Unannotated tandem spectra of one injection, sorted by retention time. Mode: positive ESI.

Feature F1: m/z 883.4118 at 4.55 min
<peaks>
  (315.1355,15)
  (323.0934,56)
  (324.0974,14)
  (422.1641,19)
  (439.1880,57)
  (440.1917,15)
  (493.1966,17)
  (589.2561,20)
  (617.2515,100)
  (618.2541,37)
</peaks>

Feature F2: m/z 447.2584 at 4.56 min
<peaks>
  (110.0748,5)
  (375.2373,100)
  (376.2403,19)
  (447.2593,90)
</peaks>

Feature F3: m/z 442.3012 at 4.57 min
<peaks>
  (103.0832,13)
  (119.0900,10)
  (130.0910,10)
  (131.0748,49)
  (137.0641,29)
  (147.1216,11)
  (177.0543,18)
  (228.0516,21)
  (323.0972,15)
  (375.2370,100)
</peaks>

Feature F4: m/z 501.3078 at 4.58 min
<peaks>
  (98.1018,35)
  (116.0756,22)
  (132.0851,14)
  (134.1006,19)
  (217.1732,59)
  (218.1773,10)
  (229.1586,11)
  (245.1679,100)
  (246.1715,19)
  (273.1631,54)
</peaks>

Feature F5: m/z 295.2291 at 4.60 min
<peaks>
  (81.0756,9)
  (91.0594,8)
  (95.0896,10)
  (105.0753,7)
  (151.1150,10)
  (159.1216,9)
  (177.0149,26)
  (235.0028,100)
  (235.0886,6)
  (236.0066,13)
</peaks>

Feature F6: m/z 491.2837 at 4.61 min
<peaks>
  (86.1017,5)
  (116.0750,4)
  (120.0859,6)
  (233.1687,9)
  (351.1876,11)
  (369.1958,10)
  (419.2635,87)
  (420.2675,19)
  (489.3212,4)
  (491.2841,100)
</peaks>

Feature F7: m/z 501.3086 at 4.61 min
<peaks>
  (86.1014,15)
  (98.1016,19)
  (116.0747,20)
  (134.1003,15)
  (217.1726,47)
  (229.1609,12)
  (245.1688,100)
  (246.1715,22)
  (273.1641,53)
  (498.3202,14)
</peaks>

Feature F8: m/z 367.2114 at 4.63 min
<peaks>
  (120.0867,6)
  (121.1068,7)
  (126.0272,12)
  (133.1040,8)
  (229.1586,6)
  (263.0863,9)
  (330.1716,8)
  (351.1813,6)
  (365.1992,8)
  (367.2113,100)
</peaks>

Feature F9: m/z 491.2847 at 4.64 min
<peaks>
  (86.1024,4)
  (120.0842,4)
  (233.1657,5)
  (351.1861,7)
  (367.1321,4)
  (369.1974,7)
  (419.2642,78)
  (420.2678,19)
  (489.3182,4)
  (491.2852,100)
</peaks>

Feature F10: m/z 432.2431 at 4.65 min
<peaks>
  (137.0637,19)
  (146.0305,14)
  (228.0517,76)
  (229.0585,100)
  (240.1100,23)
  (258.1216,13)
  (293.2170,12)
  (368.2243,15)
  (414.2341,25)
  (432.2442,20)
</peaks>

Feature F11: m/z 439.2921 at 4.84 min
<peaks>
  (103.0794,17)
  (120.0843,6)
  (123.0486,16)
  (131.0750,100)
  (132.0789,11)
  (137.0641,40)
  (277.1821,14)
  (308.0718,9)
  (325.1094,6)
  (351.0905,9)
</peaks>

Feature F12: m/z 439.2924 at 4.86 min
<peaks>
  (103.0804,29)
  (123.0487,15)
  (131.0750,91)
  (137.0637,100)
  (138.0687,13)
  (250.1463,12)
  (308.0708,42)
  (309.0768,9)
  (351.0882,28)
  (422.1658,8)
</peaks>

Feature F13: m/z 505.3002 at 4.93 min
<peaks>
  (355.2653,6)
  (433.2787,65)
  (434.2824,17)
  (503.2983,3)
  (503.3356,4)
  (505.2996,100)
</peaks>

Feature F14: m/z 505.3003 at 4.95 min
<peaks>
  (355.2655,6)
  (433.2789,44)
  (434.2837,9)
  (435.2802,2)
  (447.2957,6)
  (487.3029,2)
  (502.3022,2)
  (503.3042,7)
  (505.3004,100)
</peaks>

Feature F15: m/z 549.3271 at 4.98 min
<peaks>
  (381.3180,6)
  (399.3269,3)
  (445.2043,3)
  (455.3142,5)
  (463.2095,3)
  (477.3052,35)
  (478.3076,7)
  (546.3141,3)
  (547.3575,24)
  (549.3271,100)
</peaks>

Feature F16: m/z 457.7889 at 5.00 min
<peaks>
  (131.0764,8)
  (149.1009,12)
  (159.1210,7)
  (355.2645,14)
  (387.2357,7)
  (389.2527,100)
  (390.2598,5)
  (429.2342,5)
  (431.2647,11)
  (447.2433,10)
</peaks>

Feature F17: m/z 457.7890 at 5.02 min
<peaks>
  (131.0732,6)
  (133.1040,7)
  (147.1205,8)
  (149.0998,11)
  (355.2652,14)
  (389.2541,100)
  (390.2562,8)
  (431.2684,11)
  (445.2072,6)
  (447.2434,12)
</peaks>

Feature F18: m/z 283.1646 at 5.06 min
<peaks>
  (159.1213,30)
  (161.1371,16)
  (196.0983,16)
  (197.1123,16)
  (200.1196,25)
  (206.1181,60)
  (215.1237,75)
  (224.1286,100)
  (233.1351,29)
  (271.1231,16)
</peaks>

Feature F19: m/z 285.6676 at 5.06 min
<peaks>
  (145.1060,15)
  (159.1207,21)
  (187.1097,17)
  (197.1109,17)
  (200.1180,25)
  (206.1185,63)
  (215.1229,81)
  (224.1289,100)
  (233.1333,25)
  (269.1079,14)
</peaks>

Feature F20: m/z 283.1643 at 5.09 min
<peaks>
  (105.0751,24)
  (159.1210,29)
  (187.1091,30)
  (197.1121,18)
  (206.1172,64)
  (215.1229,64)
  (224.1280,100)
  (233.1345,35)
  (235.0028,21)
  (269.1087,21)
</peaks>

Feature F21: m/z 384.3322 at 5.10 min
<peaks>
  (72.0865,14)
  (95.0908,6)
  (121.1060,5)
  (133.1057,4)
  (330.2810,7)
  (348.2924,100)
  (349.2956,28)
  (350.3002,4)
  (365.3201,42)
  (366.3217,15)
</peaks>

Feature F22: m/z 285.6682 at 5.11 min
<peaks>
  (105.0753,18)
  (107.0903,17)
  (159.1208,20)
  (197.1124,17)
  (200.1163,18)
  (206.1180,49)
  (215.1232,82)
  (224.1283,100)
  (233.1335,38)
  (269.1096,18)
</peaks>

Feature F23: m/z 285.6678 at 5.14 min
<peaks>
  (159.1211,20)
  (196.1015,16)
  (205.1116,18)
  (206.1179,45)
  (214.1150,24)
  (215.1227,74)
  (223.1206,27)
  (224.1283,100)
  (232.1270,23)
  (233.1317,26)
</peaks>

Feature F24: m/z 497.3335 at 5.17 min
<peaks>
  (103.0802,19)
  (117.0955,8)
  (131.0749,100)
  (149.1002,34)
  (189.1304,21)
  (355.2644,11)
  (435.2493,8)
  (447.2496,9)
  (448.2495,8)
  (453.2617,8)
</peaks>

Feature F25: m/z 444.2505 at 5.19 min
<peaks>
  (122.0650,21)
  (124.0803,13)
  (138.0958,100)
  (139.0991,9)
  (140.1112,18)
  (207.1521,17)
  (251.1787,46)
  (252.1828,8)
  (279.1739,9)
  (444.2508,18)
</peaks>

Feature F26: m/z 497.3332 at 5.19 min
<peaks>
  (103.0809,24)
  (117.0969,11)
  (131.0750,100)
  (132.0774,13)
  (149.0999,21)
  (189.1265,10)
  (448.2470,10)
  (462.2704,9)
  (465.2584,9)
  (466.2580,11)
</peaks>

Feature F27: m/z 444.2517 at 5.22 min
<peaks>
  (122.0651,14)
  (124.0797,15)
  (138.0958,100)
  (139.0985,11)
  (140.1100,14)
  (207.1522,17)
  (251.1789,44)
  (252.1817,8)
  (279.1745,9)
  (444.2533,19)
</peaks>

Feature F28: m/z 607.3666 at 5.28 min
<peaks>
  (464.2591,3)
  (467.2500,2)
  (485.2582,5)
  (486.2618,2)
  (510.2576,3)
  (535.3494,18)
  (536.3552,4)
  (571.3129,2)
  (605.3556,3)
  (607.3671,100)
</peaks>

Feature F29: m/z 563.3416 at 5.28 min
<peaks>
  (116.0743,2)
  (429.2328,2)
  (491.3206,13)
  (492.3261,3)
  (505.3352,5)
  (519.2562,3)
  (561.2626,2)
  (561.3018,5)
  (561.3428,7)
  (563.3418,100)
</peaks>

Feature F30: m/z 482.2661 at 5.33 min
<peaks>
  (158.1009,6)
  (169.1384,5)
  (176.1111,18)
  (188.1478,7)
  (289.1936,15)
  (317.1810,24)
  (335.1923,100)
  (336.1958,18)
  (353.2029,61)
  (354.2063,10)
</peaks>

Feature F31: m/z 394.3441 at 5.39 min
<peaks>
  (100.0809,98)
  (107.0899,14)
  (145.1039,14)
  (147.1211,18)
  (159.1204,13)
  (161.1363,17)
  (278.2493,33)
  (355.2620,17)
  (356.2690,26)
  (394.3445,100)
</peaks>

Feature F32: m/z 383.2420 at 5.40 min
<peaks>
  (72.0871,6)
  (151.0790,12)
  (163.0801,9)
  (292.2328,5)
  (346.2776,13)
  (350.3080,31)
  (351.3113,5)
  (363.3023,9)
  (367.3345,18)
  (383.2428,100)
</peaks>

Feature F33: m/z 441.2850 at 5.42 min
<peaks>
  (149.1019,5)
  (268.2089,6)
  (277.2026,7)
  (317.1806,17)
  (335.1922,76)
  (336.1965,12)
  (353.2032,44)
  (354.2047,5)
  (399.2066,12)
  (441.2828,100)
</peaks>

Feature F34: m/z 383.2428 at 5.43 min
<peaks>
  (151.0797,13)
  (163.0801,9)
  (275.2029,7)
  (292.2294,7)
  (346.2784,18)
  (350.3068,30)
  (351.3128,6)
  (363.3036,15)
  (367.3348,9)
  (383.2424,100)
</peaks>

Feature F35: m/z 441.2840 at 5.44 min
<peaks>
  (149.0986,7)
  (317.1818,17)
  (335.1921,86)
  (336.1953,14)
  (353.2035,55)
  (354.2050,12)
  (399.2077,6)
  (439.2644,7)
  (441.2846,100)
</peaks>

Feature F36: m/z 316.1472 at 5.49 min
<peaks>
  (124.0807,21)
  (138.0961,7)
  (180.1056,100)
  (181.1089,12)
  (204.0369,15)
  (222.0471,34)
  (224.0623,7)
  (240.0576,35)
  (242.0710,7)
  (258.0683,17)
</peaks>

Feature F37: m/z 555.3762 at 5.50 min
<peaks>
  (103.0803,22)
  (117.0969,6)
  (131.0749,100)
  (132.0772,8)
  (180.1049,11)
  (277.0917,13)
  (455.3155,23)
  (456.3163,8)
  (499.2461,5)
  (553.2521,5)
</peaks>

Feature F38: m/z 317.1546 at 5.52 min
<peaks>
  (124.0800,11)
  (138.0963,10)
  (180.1063,100)
  (204.0368,12)
  (206.0520,10)
  (222.0471,19)
  (224.0625,18)
  (240.0570,31)
  (242.0734,18)
  (258.0682,9)
</peaks>

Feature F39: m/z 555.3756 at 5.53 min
<peaks>
  (103.0805,14)
  (117.0970,7)
  (131.0747,100)
  (132.0773,7)
  (180.1064,31)
  (189.1155,6)
  (277.0912,16)
  (349.1499,7)
  (365.1393,11)
  (455.3133,15)
</peaks>

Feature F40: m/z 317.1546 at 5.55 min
<peaks>
  (124.0803,11)
  (138.0968,9)
  (180.1058,100)
  (181.1091,11)
  (204.0373,10)
  (222.0473,24)
  (224.0633,15)
  (240.0570,33)
  (242.0739,15)
  (258.0679,12)
</peaks>

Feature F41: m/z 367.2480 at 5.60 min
<peaks>
  (107.0943,4)
  (133.1043,4)
  (137.0988,3)
  (332.3018,4)
  (334.3125,7)
  (365.2326,12)
  (365.2670,18)
  (367.2491,100)
</peaks>

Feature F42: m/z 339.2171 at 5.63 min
<peaks>
  (124.0791,10)
  (180.1055,100)
  (181.1091,10)
  (206.0544,13)
  (222.0469,13)
  (224.0624,22)
  (228.0516,39)
  (240.0559,13)
  (242.0727,20)
  (339.2174,39)
</peaks>

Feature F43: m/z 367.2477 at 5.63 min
<peaks>
  (72.0873,19)
  (81.0760,16)
  (91.0588,12)
  (95.0904,18)
  (348.2902,30)
  (349.2957,15)
  (365.2393,19)
  (365.2695,40)
  (365.3188,19)
  (367.2502,100)
</peaks>

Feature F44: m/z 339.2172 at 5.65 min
<peaks>
  (180.1056,100)
  (181.1095,14)
  (206.0522,15)
  (222.0490,10)
  (224.0616,11)
  (228.0520,34)
  (240.0583,24)
  (242.0731,20)
  (282.0329,17)
  (339.2148,14)
</peaks>

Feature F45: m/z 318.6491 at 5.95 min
<peaks>
  (145.1063,14)
  (202.0226,26)
  (210.0477,15)
  (220.0317,33)
  (238.0417,33)
  (246.0125,23)
  (254.0370,16)
  (256.0530,25)
  (264.0212,64)
  (282.0314,100)
</peaks>

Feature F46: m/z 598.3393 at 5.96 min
<peaks>
  (146.0637,9)
  (162.0594,99)
  (163.0631,11)
  (190.0538,61)
  (191.0569,8)
  (208.0643,100)
  (209.0682,11)
  (245.1548,5)
  (355.2659,55)
  (356.2696,20)
</peaks>

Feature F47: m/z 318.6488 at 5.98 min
<peaks>
  (133.1062,14)
  (202.0219,17)
  (210.0465,11)
  (220.0326,18)
  (238.0423,23)
  (246.0111,20)
  (256.0520,22)
  (264.0206,53)
  (282.0316,100)
  (300.0428,12)
</peaks>

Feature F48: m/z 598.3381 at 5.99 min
<peaks>
  (146.0641,12)
  (162.0592,100)
  (163.0625,10)
  (190.0533,57)
  (191.0553,7)
  (208.0638,95)
  (209.0665,12)
  (245.1581,4)
  (355.2659,77)
  (356.2688,20)
</peaks>

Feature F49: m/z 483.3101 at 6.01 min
<peaks>
  (135.1240,5)
  (149.1005,16)
  (189.1322,8)
  (333.2458,9)
  (335.1924,18)
  (336.1945,4)
  (353.2017,15)
  (465.2886,5)
  (481.2838,11)
  (483.3095,100)
</peaks>

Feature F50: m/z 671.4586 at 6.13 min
<peaks>
  (103.0820,12)
  (117.0959,8)
  (131.0747,100)
  (132.0793,7)
  (175.1381,10)
  (277.2221,8)
  (357.2829,34)
  (358.2892,12)
  (449.2179,7)
  (668.4751,7)
</peaks>

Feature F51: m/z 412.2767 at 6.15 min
<peaks>
  (109.1057,10)
  (133.1052,11)
  (135.1208,13)
  (147.1219,12)
  (149.1362,13)
  (161.1367,13)
  (215.1828,16)
  (247.1726,10)
  (357.2813,100)
  (358.2856,25)
</peaks>

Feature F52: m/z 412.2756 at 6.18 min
<peaks>
  (107.0905,11)
  (109.1066,11)
  (133.1056,14)
  (135.1216,16)
  (147.1213,21)
  (215.1833,19)
  (247.1719,21)
  (355.2654,13)
  (357.2810,100)
  (358.2840,26)
</peaks>

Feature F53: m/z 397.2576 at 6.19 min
<peaks>
  (85.0342,4)
  (119.0896,3)
  (135.1219,4)
  (145.1077,4)
  (147.1211,5)
  (161.1362,4)
  (195.1418,4)
  (357.2821,19)
  (358.2857,4)
  (397.2579,100)
</peaks>

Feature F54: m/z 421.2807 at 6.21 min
<peaks>
  (93.0749,9)
  (107.0902,8)
  (145.1060,8)
  (147.1196,9)
  (149.1005,100)
  (150.1042,12)
  (151.0789,12)
  (165.0991,8)
  (199.1504,9)
  (331.2253,10)
</peaks>

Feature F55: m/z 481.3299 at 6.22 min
<peaks>
  (149.1001,3)
  (191.1073,3)
  (306.2819,31)
  (307.2858,9)
  (341.2105,3)
  (397.2724,8)
  (398.2784,3)
  (437.2657,9)
  (450.2617,4)
  (481.3299,100)
</peaks>

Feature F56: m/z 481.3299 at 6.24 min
<peaks>
  (149.1009,2)
  (306.2817,25)
  (307.2849,11)
  (313.2173,2)
  (341.2092,3)
  (397.2725,7)
  (398.2769,3)
  (437.2651,5)
  (450.2649,2)
  (481.3297,100)
</peaks>

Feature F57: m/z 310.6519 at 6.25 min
<peaks>
  (123.0483,12)
  (186.0269,14)
  (202.0220,16)
  (220.0309,25)
  (230.0160,23)
  (238.0421,29)
  (240.0567,17)
  (248.0257,60)
  (266.0370,100)
  (267.0395,11)
</peaks>

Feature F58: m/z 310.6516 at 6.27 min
<peaks>
  (123.0488,27)
  (202.0212,21)
  (204.0363,18)
  (220.0304,25)
  (222.0478,21)
  (230.0169,23)
  (238.0423,40)
  (240.0575,21)
  (248.0264,50)
  (266.0370,100)
</peaks>

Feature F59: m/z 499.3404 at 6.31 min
<peaks>
  (195.0065,2)
  (333.2415,2)
  (367.2188,2)
  (461.2939,2)
  (461.7935,1)
  (479.3078,2)
  (496.3153,1)
  (497.3209,32)
  (497.8084,4)
  (499.3403,100)
</peaks>

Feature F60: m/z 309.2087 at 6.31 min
<peaks>
  (123.0488,20)
  (202.0210,23)
  (204.0372,14)
  (220.0324,28)
  (222.0465,15)
  (230.0143,24)
  (238.0422,44)
  (240.0573,19)
  (248.0260,53)
  (266.0366,100)
</peaks>

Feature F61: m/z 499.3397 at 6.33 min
<peaks>
  (333.2400,6)
  (367.2183,3)
  (459.3519,3)
  (461.2923,17)
  (461.7993,7)
  (479.3190,3)
  (496.3067,4)
  (497.3133,57)
  (497.8033,26)
  (499.3409,100)
</peaks>

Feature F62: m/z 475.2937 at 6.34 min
<peaks>
  (131.0750,17)
  (149.1003,29)
  (189.1313,22)
  (306.2805,32)
  (413.2386,19)
  (431.2480,37)
  (439.2790,22)
  (449.2613,31)
  (467.2729,20)
  (475.2918,100)
</peaks>

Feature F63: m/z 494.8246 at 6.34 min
<peaks>
  (131.0739,41)
  (135.1213,21)
  (184.0765,48)
  (201.0982,41)
  (333.2446,33)
  (353.2057,23)
  (367.2188,60)
  (368.2174,26)
  (461.2935,100)
  (461.7952,53)
</peaks>

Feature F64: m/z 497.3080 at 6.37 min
<peaks>
  (131.0744,8)
  (184.0771,7)
  (333.2415,13)
  (353.2022,9)
  (367.2153,25)
  (385.2275,11)
  (461.2909,30)
  (461.8013,12)
  (495.3037,54)
  (497.3086,100)
</peaks>

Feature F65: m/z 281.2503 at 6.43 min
<peaks>
  (104.1125,35)
  (112.9962,41)
  (125.0051,25)
  (131.0055,26)
  (136.9360,35)
  (154.9475,23)
  (180.9620,26)
  (184.0764,100)
  (198.9715,35)
  (216.9825,27)
</peaks>

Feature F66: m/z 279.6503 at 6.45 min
<peaks>
  (104.1118,58)
  (112.9958,24)
  (125.0049,28)
  (136.9357,27)
  (154.9459,21)
  (162.9498,20)
  (180.9630,21)
  (184.0775,100)
  (198.9717,26)
  (216.9805,21)
</peaks>

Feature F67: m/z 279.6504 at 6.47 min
<peaks>
  (104.1124,52)
  (112.9958,25)
  (125.0041,23)
  (136.9370,21)
  (154.9459,17)
  (162.9520,21)
  (180.9605,32)
  (184.0777,100)
  (198.9703,30)
  (216.9827,20)
</peaks>

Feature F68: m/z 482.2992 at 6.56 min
<peaks>
  (131.0746,18)
  (149.0996,14)
  (189.1303,8)
  (201.0997,10)
  (308.2967,8)
  (446.2887,38)
  (446.7850,23)
  (463.2886,10)
  (479.2779,11)
  (482.2985,100)
</peaks>

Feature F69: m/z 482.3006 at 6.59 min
<peaks>
  (131.0759,14)
  (149.1027,8)
  (308.2984,35)
  (353.1986,8)
  (446.2906,33)
  (446.7914,21)
  (447.2900,8)
  (479.2787,10)
  (480.2826,8)
  (482.2969,100)
</peaks>

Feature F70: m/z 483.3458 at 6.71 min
<peaks>
  (137.0610,1)
  (308.2985,2)
  (313.2776,3)
  (333.2426,1)
  (339.2916,2)
  (463.2790,1)
  (481.2937,7)
  (481.3305,12)
  (483.3464,100)
</peaks>

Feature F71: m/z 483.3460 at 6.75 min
<peaks>
  (145.1053,1)
  (155.0168,2)
  (188.0719,2)
  (308.3005,3)
  (339.2921,4)
  (340.2975,2)
  (463.2879,2)
  (481.2946,23)
  (481.3279,12)
  (483.3460,100)
</peaks>

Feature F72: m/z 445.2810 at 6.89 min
<peaks>
  (149.1005,21)
  (165.0921,9)
  (181.0837,11)
  (189.1303,12)
  (194.1123,11)
  (223.1299,11)
  (259.1417,10)
  (409.2701,24)
  (409.7705,10)
  (445.2798,100)
</peaks>

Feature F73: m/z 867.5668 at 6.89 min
<peaks>
  (131.0751,3)
  (132.0779,1)
  (795.5443,2)
  (796.5482,1)
  (867.5660,100)
</peaks>

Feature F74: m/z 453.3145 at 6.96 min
<peaks>
  (115.0421,11)
  (135.1196,9)
  (137.0986,5)
  (147.1219,5)
  (149.1388,7)
  (151.0776,5)
  (165.0956,11)
  (317.2403,5)
  (357.2798,4)
  (453.3127,100)
</peaks>

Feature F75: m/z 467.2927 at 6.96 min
<peaks>
  (95.0905,5)
  (119.0921,4)
  (149.1027,8)
  (189.1288,6)
  (292.3104,5)
  (301.1588,5)
  (355.2113,5)
  (427.2799,13)
  (465.2991,27)
  (467.2931,100)
</peaks>

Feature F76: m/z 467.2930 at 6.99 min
<peaks>
  (149.0978,5)
  (150.1048,5)
  (155.0131,11)
  (189.1349,5)
  (427.2825,9)
  (465.2423,6)
  (465.2990,16)
  (467.2929,100)
</peaks>

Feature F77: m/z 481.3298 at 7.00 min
<peaks>
  (149.1017,5)
  (165.0937,15)
  (184.0806,4)
  (187.0414,4)
  (191.1107,5)
  (224.0896,5)
  (231.1383,4)
  (317.2451,9)
  (479.2850,8)
  (481.3311,100)
</peaks>

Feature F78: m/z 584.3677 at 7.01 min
<peaks>
  (89.0647,2)
  (103.0803,2)
  (131.0748,17)
  (132.0784,2)
  (230.1217,2)
  (385.2208,2)
  (548.3558,29)
  (548.8576,18)
  (549.3590,4)
  (584.3657,100)
</peaks>

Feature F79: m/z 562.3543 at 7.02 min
<peaks>
  (103.0796,2)
  (131.0753,19)
  (133.0893,2)
  (201.1025,4)
  (230.1190,3)
  (526.3439,27)
  (526.8422,14)
  (527.3464,8)
  (560.3633,2)
  (562.3526,100)
</peaks>

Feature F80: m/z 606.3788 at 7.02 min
<peaks>
  (103.0811,3)
  (131.0749,17)
  (142.9431,3)
  (230.1182,3)
  (288.1636,3)
  (570.3680,22)
  (570.8693,18)
  (571.3758,7)
  (603.3975,2)
  (606.3792,100)
</peaks>

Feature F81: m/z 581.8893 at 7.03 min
<peaks>
  (103.0805,13)
  (131.0750,59)
  (189.1159,14)
  (201.0993,7)
  (230.1172,7)
  (288.1633,7)
  (367.3400,7)
  (548.3558,100)
  (548.8581,40)
  (549.3591,20)
</peaks>

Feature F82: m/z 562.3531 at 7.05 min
<peaks>
  (103.0798,4)
  (131.0746,14)
  (201.0998,3)
  (230.1184,3)
  (259.1405,3)
  (403.2303,2)
  (526.3429,26)
  (526.8441,16)
  (527.3481,6)
  (562.3529,100)
</peaks>

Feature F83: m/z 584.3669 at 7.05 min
<peaks>
  (103.0810,3)
  (131.0746,10)
  (201.0989,2)
  (230.1187,2)
  (491.2747,2)
  (519.3280,2)
  (548.3540,21)
  (548.8620,13)
  (549.3610,6)
  (584.3655,100)
</peaks>

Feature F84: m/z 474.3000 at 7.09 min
<peaks>
  (131.0743,4)
  (165.0936,7)
  (181.0829,3)
  (194.1118,4)
  (201.0997,6)
  (230.1209,7)
  (438.2899,33)
  (438.7898,24)
  (439.2940,8)
  (474.3007,100)
</peaks>

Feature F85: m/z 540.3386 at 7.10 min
<peaks>
  (117.0962,2)
  (131.0748,2)
  (175.1389,2)
  (497.3564,2)
  (498.4905,1)
  (504.3257,7)
  (504.8329,6)
  (505.3341,2)
  (511.3365,2)
  (540.3393,100)
</peaks>

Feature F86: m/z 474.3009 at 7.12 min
<peaks>
  (131.0755,5)
  (165.0952,8)
  (191.1122,3)
  (201.0987,8)
  (230.1225,5)
  (438.2897,38)
  (438.7933,26)
  (439.2921,8)
  (439.7963,3)
  (474.3013,100)
</peaks>

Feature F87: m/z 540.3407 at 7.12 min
<peaks>
  (103.0438,2)
  (131.0765,2)
  (395.4859,2)
  (419.2247,2)
  (497.3593,2)
  (504.3291,5)
  (504.8260,3)
  (511.3394,3)
  (511.8383,2)
  (540.3406,100)
</peaks>

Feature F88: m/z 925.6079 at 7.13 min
<peaks>
  (922.0097,100)
  (923.0126,29)
  (924.0145,5)
  (925.6069,24)
</peaks>

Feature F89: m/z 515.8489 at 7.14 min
<peaks>
  (87.0488,48)
  (117.0946,79)
  (317.1593,48)
  (375.2018,49)
  (482.3172,100)
  (482.8195,65)
  (489.3385,68)
  (491.2859,66)
  (513.3474,85)
  (514.3004,56)
</peaks>

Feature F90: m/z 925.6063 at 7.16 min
<peaks>
  (922.0099,100)
  (923.0135,31)
  (924.0135,5)
  (925.6072,25)
</peaks>

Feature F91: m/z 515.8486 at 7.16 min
<peaks>
  (106.0698,26)
  (117.0967,49)
  (131.0720,26)
  (175.1389,35)
  (375.1957,26)
  (482.3169,100)
  (482.8227,74)
  (491.2840,44)
  (513.3493,64)
</peaks>

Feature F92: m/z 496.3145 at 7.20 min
<peaks>
  (98.9894,5)
  (109.1101,2)
  (155.0148,16)
  (173.0281,2)
  (447.2541,2)
  (460.3062,2)
  (460.8051,2)
  (467.3137,4)
  (467.8143,3)
  (496.3141,100)
</peaks>

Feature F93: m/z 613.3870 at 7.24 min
<peaks>
  (103.0804,2)
  (131.0746,14)
  (189.1183,2)
  (230.1206,2)
  (259.1387,2)
  (577.3768,30)
  (577.8771,17)
  (578.3720,5)
  (610.3653,2)
  (613.3879,100)
</peaks>

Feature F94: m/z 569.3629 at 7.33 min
<peaks>
  (103.0445,1)
  (117.0960,3)
  (131.0744,2)
  (165.0962,3)
  (175.1394,1)
  (533.3494,7)
  (533.8553,3)
  (535.3181,1)
  (540.3639,1)
  (569.3613,100)
</peaks>

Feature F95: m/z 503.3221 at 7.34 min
<peaks>
  (131.0755,7)
  (201.0995,2)
  (230.1192,3)
  (331.2109,2)
  (389.2543,2)
  (467.3096,42)
  (467.8127,27)
  (468.3134,8)
  (501.3569,2)
  (503.3220,100)
</peaks>

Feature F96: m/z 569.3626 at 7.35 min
<peaks>
  (117.0954,3)
  (165.0958,3)
  (303.1479,2)
  (361.1883,2)
  (419.2260,2)
  (477.2668,2)
  (533.3546,3)
  (533.8475,2)
  (540.3628,2)
  (569.3616,100)
</peaks>

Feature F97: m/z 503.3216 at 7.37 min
<peaks>
  (131.0742,6)
  (201.0984,3)
  (403.2320,2)
  (467.3105,48)
  (467.8132,29)
  (468.3154,9)
  (501.3607,3)
  (503.3217,100)
</peaks>

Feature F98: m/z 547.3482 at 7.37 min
<peaks>
  (117.0958,2)
  (317.1601,2)
  (375.2018,2)
  (491.2823,2)
  (505.3117,2)
  (511.3340,3)
  (518.3451,3)
  (523.3310,3)
  (524.3342,2)
  (547.3485,100)
</peaks>

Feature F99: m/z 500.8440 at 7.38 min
<peaks>
  (131.0759,20)
  (181.0837,5)
  (201.0967,4)
  (223.1324,6)
  (230.1232,6)
  (467.3103,100)
  (467.8141,50)
  (468.3156,15)
</peaks>

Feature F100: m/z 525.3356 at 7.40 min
<peaks>
  (104.1121,3)
  (131.0743,3)
  (184.0772,18)
  (447.2588,2)
  (489.3264,5)
  (489.8229,2)
  (496.3365,3)
  (496.8312,3)
  (523.3344,2)
  (525.3365,100)
</peaks>

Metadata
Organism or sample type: Mus musculus
Acquired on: impact
Preparation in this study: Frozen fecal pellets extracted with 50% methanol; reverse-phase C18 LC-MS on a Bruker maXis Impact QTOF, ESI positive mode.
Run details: extract: 50% methanol; latitude and longitude as deposited: 32.84 N, 117.26 W; treatment: uninfected control; time: day 49 post-infection; method: LC-MS C18 positive ESI, maXis Impact; material: feces; infection phase: post; health: healthy
